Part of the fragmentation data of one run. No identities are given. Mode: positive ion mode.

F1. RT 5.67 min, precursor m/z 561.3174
STRONG (> 40 %): 457.2722 559.3940 121.0997 117.0903 135.0074 450.8914 405.0333 340.9010 415.1130 264.0890 107.0836 523.2286

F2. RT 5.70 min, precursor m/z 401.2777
STRONG (> 40 %): 399.2580 366.9986 367.9933 265.9554 250.9835 369.0006
MEDIUM (10–40 %): 327.0428 168.9999 122.9347 283.1559 292.1544 360.2676 371.1533 264.9305 339.2122 215.1764

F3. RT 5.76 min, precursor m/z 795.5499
STRONG (> 40 %): 795.5461
MEDIUM (10–40 %): 225.1348 727.9370
WEAK (≤ 10 %): 149.9426 152.1108 479.0106 740.4035 218.8746 793.5151 622.4310 263.1693 310.0612 577.2648 769.1562 576.9743 264.1046 714.3489 745.9439 793.8722 577.0709 330.1991 756.4763

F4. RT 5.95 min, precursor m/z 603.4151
STRONG (> 40 %): 603.4088
MEDIUM (10–40 %): 488.4347 561.3606 139.1181
WEAK (≤ 10 %): 264.2722 147.1141 455.1202 86.0935 205.9897 240.9885 237.0313 339.2508 358.1520 423.8147 577.7442 237.1116 565.3225 359.2593

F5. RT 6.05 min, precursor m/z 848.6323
STRONG (> 40 %): 848.6237 117.0899 563.3639 177.1552
MEDIUM (10–40 %): 157.1219 308.1735 432.2289 194.2416 737.4955 359.2257 450.9979 513.0391 679.0922 184.0739 452.2798 462.2480 289.1823 518.1464 369.3432 476.2197 455.2496 535.3096

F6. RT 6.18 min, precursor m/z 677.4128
STRONG (> 40 %): 677.4099
MEDIUM (10–40 %): 86.0955 585.7584 631.4111 223.0133
WEAK (≤ 10 %): 616.4439 673.4890 81.0709 158.0538 357.2890 538.5327 674.4953 675.4786 133.0857 501.4379 337.2242 632.9847 95.0832 520.4961 654.9808 221.8612 299.2558

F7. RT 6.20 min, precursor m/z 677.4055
STRONG (> 40 %): 677.4104
MEDIUM (10–40 %): 631.4058
WEAK (≤ 10 %): 184.0749 326.3043 453.1287 177.1601 343.2288 356.0950 312.2898 675.4762 429.0140 237.1188 376.1608 674.4921 226.1144 531.1279 573.3620 641.0977 239.2356 632.3898 221.9139

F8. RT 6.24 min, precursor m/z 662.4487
STRONG (> 40 %): 662.4428 299.2551 177.1096 283.2625 423.2577 318.1602 300.2526 131.0706
MEDIUM (10–40 %): 85.0996 284.2937 437.1897 522.5023 463.0202 619.3957 419.2750 375.3101 357.2713 409.7196 340.7979 659.4586 448.3018

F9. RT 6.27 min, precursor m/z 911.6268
STRONG (> 40 %): 911.6299
MEDIUM (10–40 %): 283.2583 908.7485 185.0987
WEAK (≤ 10 %): 117.0909 909.7147 909.7617 219.0734 907.7019 106.9660 908.6926 183.0235 310.3065 699.3914 909.0457 184.0732 354.7379 900.5191 256.0137 284.2678 370.1148 481.0176

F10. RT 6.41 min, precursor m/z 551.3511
STRONG (> 40 %): 551.3572
WEAK (≤ 10 %): 549.2969 309.1447 140.9544 223.0649 488.0421 130.0708 147.1126 199.0931 525.1027 353.3179 365.1944 531.2396 253.9597 259.0117 490.9258 510.9921 198.0776 270.2407 529.2495 426.4095 539.3707

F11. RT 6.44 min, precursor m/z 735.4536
STRONG (> 40 %): 735.4493
MEDIUM (10–40 %): 689.4480
WEAK (≤ 10 %): 464.2818 641.2380 731.4905 587.1105 368.2762 165.0883 263.1725 732.7115 313.0461 87.0305 175.9878 585.3834 721.5452 107.9671 583.0512 619.4295 200.8679 241.1320 339.2898 184.0714

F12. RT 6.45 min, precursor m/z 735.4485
STRONG (> 40 %): 735.4496
MEDIUM (10–40 %): 308.0906 233.0589 689.4471 313.2850 631.3952 683.8781 145.0654
WEAK (≤ 10 %): 443.1934 197.0862 435.3740 697.2883 723.3213 231.0457 361.1795 586.3934 732.7367 175.1314 690.4430 234.0676 394.2253 563.3887

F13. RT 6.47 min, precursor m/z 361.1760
STRONG (> 40 %): 361.1772
MEDIUM (10–40 %): 267.2650
WEAK (≤ 10 %): 177.1160 251.2340 96.9202 184.0778 299.2297 183.1313 203.1043 265.1770 358.1629

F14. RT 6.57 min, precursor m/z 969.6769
STRONG (> 40 %): 969.6737
MEDIUM (10–40 %): 181.0501 929.0748 948.2454 730.9526 965.7382
WEAK (≤ 10 %): 929.8838 227.1122 563.3624 747.3389 765.0231 877.9543 143.0138 229.1275 328.2804 914.5792 180.0974 600.4883 372.3663 878.1302 916.5858 965.4976

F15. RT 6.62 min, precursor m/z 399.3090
STRONG (> 40 %): 213.1269 163.1494 323.3565 325.9908 397.3672 109.0635 315.1984 246.9213 200.1659 133.9692

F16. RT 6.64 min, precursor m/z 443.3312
STRONG (> 40 %): 443.3367
WEAK (≤ 10 %): 310.8616 349.1721 183.9806 270.0225 98.1016 189.1648 385.2504 425.3203 99.0475 399.3506 98.9187 228.9122 318.7566 400.9790 427.0250 353.2856 371.2262 386.3251

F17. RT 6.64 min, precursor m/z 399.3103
STRONG (> 40 %): 399.3083
WEAK (≤ 10 %): 381.3497 314.0437 279.2699 154.9350 263.9951 356.9954 74.9326 164.9298 252.9246 229.9210 133.9497 184.0355 384.4205 332.8609 228.9267 394.8451

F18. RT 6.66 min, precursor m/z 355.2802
STRONG (> 40 %): 355.2809
MEDIUM (10–40 %): 331.3014 77.0054 352.8819
WEAK (≤ 10 %): 140.9042 310.3434 169.0794 331.7161 95.0852 99.0605 313.2915 152.9856 75.0245 113.1286 227.1017 230.1352 128.0938 330.7519 295.2781 150.1031 207.1376 295.2404

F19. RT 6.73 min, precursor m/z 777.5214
STRONG (> 40 %): 774.5457 100.1115 184.0791 773.5862 342.2870 339.2802 397.2931 399.2452 490.5187 522.7274 288.1269 268.2158 310.9557 606.2493 331.1938 648.0123 775.0520 343.2294 550.9759 603.1457 547.8275 662.4232

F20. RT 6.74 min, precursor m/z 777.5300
STRONG (> 40 %): 777.5357
WEAK (≤ 10 %): 407.2914 452.0353 258.1455 595.5115 735.4972 294.0665 735.4616 764.7767 775.5926 591.3170 607.8492 437.1778 773.5721 253.1406 707.4882 736.4875 426.1805 775.5558

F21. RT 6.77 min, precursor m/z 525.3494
STRONG (> 40 %): 525.3538
MEDIUM (10–40 %): 509.4145 522.3423 273.1839 186.1143
WEAK (≤ 10 %): 249.0323 142.0285 113.9668 200.9574 288.1271 117.0821 228.9807 169.1015 80.9491 89.0607 504.7906 454.8090 139.0739 255.1139 313.8199 244.1377 447.2721

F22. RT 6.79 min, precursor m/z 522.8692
STRONG (> 40 %): 514.3536 244.1634 280.2379 81.0299 235.1586 133.0803 520.2714 142.0294 191.1030 444.3549 142.9482 168.0972 392.7510 269.0596 371.1774 282.9496 313.2003 117.0894 146.1169 190.9659 271.1165 273.1482

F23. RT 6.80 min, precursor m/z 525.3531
STRONG (> 40 %): 525.3468
MEDIUM (10–40 %): 522.5898 509.4035
WEAK (≤ 10 %): 183.2145 133.0867 390.9672 89.0573 271.1508 316.3022 500.9703 518.6160 323.1290 327.1955 173.0177 299.8093 421.3519

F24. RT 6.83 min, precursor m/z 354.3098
STRONG (> 40 %): 332.3171 331.3056 332.2879 127.0930 89.0405 107.0520 95.0858 127.1495
MEDIUM (10–40 %): 218.1958 270.2787 352.2177 101.0393 147.0832 349.3125 167.1156 350.3141 152.0991 79.0042

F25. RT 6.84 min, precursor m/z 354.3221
STRONG (> 40 %): 331.2975 131.0889 99.1013 77.0110 313.3005 229.1562 81.0683 75.0258 120.0766 161.1289
MEDIUM (10–40 %): 196.1423 99.0602 121.1027 95.0149 332.3007

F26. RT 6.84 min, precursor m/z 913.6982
STRONG (> 40 %): 913.6979
MEDIUM (10–40 %): 909.7426
WEAK (≤ 10 %): 283.2621 283.3214 715.3873 173.0227 791.5200 870.6849 760.8340 201.1207 284.2582 563.0354 122.9352 206.0401 278.0424 319.1858 199.1785 374.2479 911.6050 185.1658 488.4626 519.2686

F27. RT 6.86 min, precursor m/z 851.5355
STRONG (> 40 %): 851.5403
MEDIUM (10–40 %): 805.5211 847.5848 806.5145 747.5184
WEAK (≤ 10 %): 283.2730 847.6386 228.1213 309.1863 747.4728 166.0826 313.2641 209.0965 421.3630 227.1736 659.4253 701.7861 343.1044 367.1400 298.1986 423.1868 794.9966

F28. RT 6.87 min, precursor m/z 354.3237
STRONG (> 40 %): 117.0742 135.0807 303.3392 331.3071 354.3199 182.1286 129.0714 75.0267 131.0515 230.1125
MEDIUM (10–40 %): 352.3519 331.9132 141.1089 184.0352 350.3202

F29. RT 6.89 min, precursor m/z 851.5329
STRONG (> 40 %): 851.5397
WEAK (≤ 10 %): 87.0429 847.5873 848.5706 805.4888 169.1563 140.0417 784.0458 143.0096 651.3220 708.0977 118.0967 183.1143 707.4482 788.5005 805.5878 805.7706 284.1273 576.2612 689.2112 248.9434 439.9216

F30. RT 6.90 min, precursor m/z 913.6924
STRONG (> 40 %): 913.6960
MEDIUM (10–40 %): 911.5974 283.2643
WEAK (≤ 10 %): 910.7487 909.7264 567.0109 359.1676 284.2617 313.2615 203.1230 283.0808 350.2588 766.3522 789.3944 132.0769 211.0437 229.1664 393.1993 570.4080 837.3852 533.3081 909.6680

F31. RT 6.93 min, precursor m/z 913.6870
STRONG (> 40 %): 913.6939
MEDIUM (10–40 %): 284.2627 909.7435 283.2849 503.9996
WEAK (≤ 10 %): 247.1688 910.7529 283.9987 403.7967 283.2574 451.7272 137.1357 669.4338 754.7153 513.4630 339.2839 601.0114 448.1521 670.9919 911.6211 493.3164 569.3030

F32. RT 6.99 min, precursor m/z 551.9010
STRONG (> 40 %): 117.0902 186.1267 175.1357 273.1865 170.1540 215.1409 389.2492
MEDIUM (10–40 %): 244.1743 527.0161 255.2379 371.2438 543.8697 296.0559 548.0117 288.1328 551.9005 532.4577 101.0036 135.9966 234.1805 329.2299 361.7073

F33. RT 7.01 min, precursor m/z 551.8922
STRONG (> 40 %): 508.8977 186.1247 117.0950 543.8770 368.7329 244.1628 548.5037 543.3967 234.1873 517.3035 549.9958 490.1479 345.7871 243.2780 81.0308 242.2815 540.8968 503.6852 428.3593
MEDIUM (10–40 %): 142.0237 517.3758 418.3693

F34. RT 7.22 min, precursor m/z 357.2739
STRONG (> 40 %): 357.2769
MEDIUM (10–40 %): 332.3030 121.1040 338.3390 87.0405 261.1826
WEAK (≤ 10 %): 139.0824 103.0540 145.0940 178.1612 262.1904 109.1021 352.8286 107.0532 236.1783 263.1961 103.0425 201.0472 170.1604 310.3000 310.3257 174.1369

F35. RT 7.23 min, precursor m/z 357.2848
STRONG (> 40 %): 357.2802
MEDIUM (10–40 %): 310.3036 175.1481 121.1035 131.0897 161.1312 215.1744 294.9033
WEAK (≤ 10 %): 147.1153 330.8955 355.2404 355.3256 338.3408 243.2153 355.2185 81.0723 333.3141 355.2867 229.1555 332.2988 247.1626 331.3045

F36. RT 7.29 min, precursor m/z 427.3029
STRONG (> 40 %): 427.3036
MEDIUM (10–40 %): 245.8953
WEAK (≤ 10 %): 411.7057 188.0174 201.1200 259.2007 281.1341 424.4921 193.1025 282.3129 425.4976 201.2182 195.9010 285.8134

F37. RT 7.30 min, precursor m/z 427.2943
STRONG (> 40 %): 423.4685 220.0820 425.3376 310.8834 385.2592 188.9712 224.1206 358.8799 285.8219 286.9860

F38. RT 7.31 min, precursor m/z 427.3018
STRONG (> 40 %): 427.3033
WEAK (≤ 10 %): 117.0836 405.2227 424.3266 247.0869 402.3948 137.1273 391.2088 189.1667 408.9204

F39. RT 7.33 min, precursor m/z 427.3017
STRONG (> 40 %): 427.3003
WEAK (≤ 10 %): 203.1064 284.8120 337.3311 97.1032 384.7434 395.2660 222.1619 420.2940 309.1324 382.2834 425.3027

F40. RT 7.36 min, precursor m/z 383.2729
STRONG (> 40 %): 383.2733
MEDIUM (10–40 %): 381.3224 381.2267
WEAK (≤ 10 %): 338.3481 381.2690 140.9587 216.0707 145.0845 381.1880 311.2983 364.8473

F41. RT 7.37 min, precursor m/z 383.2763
STRONG (> 40 %): 383.2748
MEDIUM (10–40 %): 123.1176
WEAK (≤ 10 %): 365.2264 87.0476 343.0692 232.8925 124.1172 136.1226 143.0128 236.2446 380.3915 275.2253 262.1466

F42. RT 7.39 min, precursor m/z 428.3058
STRONG (> 40 %): 385.2768 286.8217 171.0190 242.2741 304.8190 384.7361 283.2453 278.2331 426.3566

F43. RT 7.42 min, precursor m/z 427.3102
STRONG (> 40 %): 89.0590 316.1350 368.3543 407.2836

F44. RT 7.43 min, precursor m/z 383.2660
STRONG (> 40 %): 321.2691 279.2402 109.1022 166.0757 158.0388 259.1982

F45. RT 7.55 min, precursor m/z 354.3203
STRONG (> 40 %): 331.3023
MEDIUM (10–40 %): 322.2814 107.0506 243.2076 313.2914 313.2682 129.0715 302.2610 332.2997 132.0943 165.1231
WEAK (≤ 10 %): 81.0709 131.0864 338.3326 127.0910 311.8205 161.1289 229.1580 96.0182 139.1467 249.1821 95.0831

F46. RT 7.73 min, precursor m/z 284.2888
STRONG (> 40 %): 88.0744 82.9667 176.0769 259.8901 226.2173 85.1001 209.8799 246.8539 83.0858 242.2825
MEDIUM (10–40 %): 139.1129 213.1814 143.1105 254.8847 192.8835 243.8647 248.2083 239.1556

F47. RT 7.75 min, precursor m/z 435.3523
STRONG (> 40 %): 98.9837
MEDIUM (10–40 %): 116.9954
WEAK (≤ 10 %): 283.2621 433.2928 99.0810 331.2608 421.3375 244.1073 373.2820 133.0874 253.1460 279.0885 214.9911 213.0016 134.0868 234.0916 124.1121 267.1751 229.0008

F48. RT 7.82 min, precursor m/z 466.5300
STRONG (> 40 %): 466.5330
MEDIUM (10–40 %): 266.9196 464.2911 109.1031 295.3154
WEAK (≤ 10 %): 448.1891 163.1082 400.7978 464.4381 125.1327 449.3986 452.3250 463.4039 446.3715 126.0252 225.0379 299.0550 445.3647 213.8521

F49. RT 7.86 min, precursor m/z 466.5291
STRONG (> 40 %): 466.5333
MEDIUM (10–40 %): 126.0228
WEAK (≤ 10 %): 213.1586 363.8333 267.0079 227.1828 233.1852 242.2880 134.1045 189.1636 228.0406 223.0569 451.3291 240.1991 379.3082 464.3720

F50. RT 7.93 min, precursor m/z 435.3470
STRONG (> 40 %): 98.9831
MEDIUM (10–40 %): 267.1755 116.9934
WEAK (≤ 10 %): 99.9867 181.9730 248.0117 116.9758 157.0782 433.2892

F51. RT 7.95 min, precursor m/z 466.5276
STRONG (> 40 %): 466.5275
WEAK (≤ 10 %): 323.2426 173.1259 149.1352 153.1675 283.1745 108.0118 89.0568 81.0687 222.0822 346.8196 225.0416 242.2455 242.2783 304.1565 464.3488 245.1871 247.2043 356.0610 375.2253 464.4360 300.0547

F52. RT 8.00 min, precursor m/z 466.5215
STRONG (> 40 %): 293.3038 149.1310 228.2286 201.1729 298.0567 263.8326 285.0171 341.2808 126.0186 283.1768 373.2171 462.4950
MEDIUM (10–40 %): 267.1422 203.1759 299.0798 220.1750 268.1278

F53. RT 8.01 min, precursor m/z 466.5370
STRONG (> 40 %): 466.5346
MEDIUM (10–40 %): 223.0698 464.2845
WEAK (≤ 10 %): 232.9612 167.1415 299.0722 189.1665 464.3985 437.3682 157.1218 187.1467 384.2245 149.0991 208.0653 286.9762 450.3099 207.0268 276.1262 451.8329 325.1392 440.8446 206.1095

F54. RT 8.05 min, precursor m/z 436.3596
STRONG (> 40 %): 98.9829
MEDIUM (10–40 %): 116.9936
WEAK (≤ 10 %): 282.1492 215.0850 123.0834 215.0051 239.1413 100.9878 194.9921 198.9909 118.0955 195.1824 199.1693 229.0022 233.1489 80.9746 81.0694 253.0690 356.1750 284.2615 377.2641 180.0004

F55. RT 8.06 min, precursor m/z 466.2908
STRONG (> 40 %): 126.0198 281.1115 89.0608 263.2448 295.1404 289.0920 453.4809 279.2108 216.1746 240.2786 356.0728 341.2540 107.0868 207.0286 418.3847 299.0837 224.0679 344.1889
MEDIUM (10–40 %): 191.1368 228.9614 441.2266 207.1694

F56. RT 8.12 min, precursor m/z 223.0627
STRONG (> 40 %): 223.0619 209.0117 191.0024
MEDIUM (10–40 %): 207.0303 156.9850 137.0095 155.9719 86.0982 196.9763 178.9653
WEAK (≤ 10 %): 193.0053 190.0020 200.9671 156.9558 174.9875 141.9313 157.9770 210.0051 177.9568

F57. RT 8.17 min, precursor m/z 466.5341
STRONG (> 40 %): 466.5385
MEDIUM (10–40 %): 115.8412 223.0636
WEAK (≤ 10 %): 126.0222 464.4703 283.1765 121.1023 187.1541 87.9755 300.0540 197.1229 421.4026 91.0307 216.1853 161.0933 162.1432 464.3202 135.1151 306.9913 177.1277 183.1150 239.1792

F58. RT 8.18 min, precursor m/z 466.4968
STRONG (> 40 %): 466.5000
MEDIUM (10–40 %): 133.0830 282.0631 227.0257 189.1325 204.1033 109.0986 135.1154 225.0490 342.2790
WEAK (≤ 10 %): 256.2705 231.1731 126.0085 370.1979 102.0910 301.0561 191.1698 303.1463 342.1711 360.0251 463.2908 207.0329

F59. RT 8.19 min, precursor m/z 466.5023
STRONG (> 40 %): 466.4961
MEDIUM (10–40 %): 464.4237
WEAK (≤ 10 %): 431.3191 137.1077 353.1482 205.0831 242.2814 345.2406 266.1717 133.0984 161.0811 236.0956 346.1915 284.2930 405.1986 231.2141 253.1554 119.0901 161.1315 231.1396 370.1914 400.3423

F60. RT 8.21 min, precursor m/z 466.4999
STRONG (> 40 %): 464.5151 406.0911 225.0448 295.1787
MEDIUM (10–40 %): 295.3188 163.1442 189.1577 464.2789 199.1333 279.9822 302.0547 424.9894 311.1265 177.1621 434.2616 177.1096 423.7790 137.0941 222.0798 299.0540 214.2157 299.0810

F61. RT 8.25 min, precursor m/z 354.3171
STRONG (> 40 %): 331.3002 184.0723
MEDIUM (10–40 %): 313.2910 354.3150 264.2597 99.0627 81.0683
WEAK (≤ 10 %): 321.8222 331.9157 79.0117 131.0861 332.2899 77.0042 96.0148 231.2159 121.0685 285.0076 117.0714 257.2337 310.3071 111.0403 262.2547

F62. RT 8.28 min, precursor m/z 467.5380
STRONG (> 40 %): 467.5407
MEDIUM (10–40 %): 135.1161 209.0144 228.2334 224.1926 300.0650 203.1772 323.2788 402.2094 210.0667 283.0443 407.2523 216.1777 126.0220 215.1766 85.1000 295.2243 447.4046 242.2545 168.1513 227.0447 381.3157

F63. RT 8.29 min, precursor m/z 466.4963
STRONG (> 40 %): 466.4997
MEDIUM (10–40 %): 214.2059
WEAK (≤ 10 %): 101.0580 228.2361 353.1582 296.7458 107.0835 464.3175 464.7074 349.3153 357.2200 385.2184 427.3868 179.1481 189.9669 464.4454 270.2698 219.1721 233.1047 299.0562 311.3084 342.2820

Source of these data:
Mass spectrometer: maXis
Study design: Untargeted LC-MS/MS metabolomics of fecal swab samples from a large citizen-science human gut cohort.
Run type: blank
Title: AmericanGut3K dataset
